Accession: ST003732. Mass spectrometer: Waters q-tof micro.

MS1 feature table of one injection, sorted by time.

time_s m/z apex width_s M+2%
447 971.811 1.4e3 3 -
447 1056.835 5.1e3 2 -
447 912.783 2.9e3 7 -
447 980.810 1.5e3 2 -
447 791.559 1.4e3 14 -
447 990.786 1.6e3 2 -
447 1032.837 2.4e3 3 -
447 873.757 1.5e3 2 -
448 865.669 3.2e3 9 -
448 926.731 3.1e3 7 -
448 850.695 2.3e3 1 -
448 847.746 1.8e3 3 -
448 866.654 1.5e3 2 -
448 657.487 1.3e3 5 -
448 942.701 3.0e3 5 -
448 949.791 1.9e3 2 -
448 615.492 1.6e3 7 -
448 913.786 1.4e3 4 -
448 844.740 9.6e3 11 -
448 602.523 3.2e3 6 -
448 961.800 4.6e3 6 19
448 937.787 2.4e3 4 -
448 722.509 1.7e3 8 -
448 899.713 5.8e3 3 49
448 935.783 5.2e3 3 -
448 856.736 1.5e3 3 -
449 941.699 4.8e3 6 -
449 915.686 5.7e3 3 -
449 821.739 1.6e3 3 -
449 873.777 1.5e3 2 -
449 601.519 6.9e3 7 -
449 936.787 3.5e3 2 -
449 790.564 2.5e3 3 31
449 973.792 2.3e3 1 -
449 860.742 1.7e3 3 -
449 868.739 4.9e3 2 -
449 797.658 2.6e3 2 -
449 909.770 2.6e3 3 -
449 889.682 2.3e3 2 -
449 766.682 2.1e3 2 -
449 973.827 1.8e3 2 -
449 549.474 1.4e3 1 -
449 999.835 1.3e3 3 -
449 937.802 2.8e3 3 -
449 847.739 2.5e3 1 -
449 869.729 2.5e3 3 -
449 915.797 2.3e3 3 -
449 889.667 2.2e3 2 -
449 860.754 1.6e3 2 -
449 1013.821 1.5e3 1 -
449 925.793 1.5e3 5 -
449 1006.822 1.3e3 4 -
450 916.777 3.2e3 3 -
450 824.697 1.9e3 2 -
450 873.692 1.5e3 3 -
450 754.692 2.3e3 2 -
450 1013.833 1.9e3 4 -
450 914.793 4.1e3 2 -
450 577.516 2.1e3 5 -
450 918.699 2.0e3 3 -
450 999.816 1.5e3 2 -
450 797.668 1.4e3 1 -
450 891.684 4.2e3 6 27
450 987.815 3.5e3 5 -
451 972.804 5.4e3 5 57
451 899.779 2.1e3 9 -
451 993.731 2.0e3 4 37
451 977.758 2.0e3 4 -
451 938.795 2.4e3 3 -
451 908.767 1.4e3 1 -
451 947.789 7.7e3 5 -
451 967.717 4.5e3 3 -
451 885.765 3.1e3 6 -
451 917.697 3.0e3 5 -
451 911.781 3.6e3 7 -
451 952.744 3.0e3 4 18
451 988.816 2.8e3 3 -
451 875.710 4.5e3 9 -
451 849.697 4.0e3 8 -
451 924.789 2.4e3 5 -
451 873.764 1.8e3 3 -
451 969.733 1.5e3 2 -
452 1058.850 3.1e3 4 -
452 847.733 2.7e3 1 -
452 937.799 2.1e3 4 -
452 866.675 2.1e3 4 -
452 951.743 4.7e3 3 -
452 949.797 2.4e3 5 -
452 547.474 1.7e3 4 -
452 627.535 1.4e3 5 -
452 850.699 2.9e3 3 -
452 811.679 2.5e3 3 -
452 984.816 2.0e3 1 -
452 821.738 1.7e3 2 -
452 801.635 1.6e3 3 -
452 693.556 1.5e3 2 -
452 780.709 7.2e3 3 17
452 806.723 4.8e3 6 -
453 785.665 3.6e3 2 17
453 1161.057 1.5e3 1 -
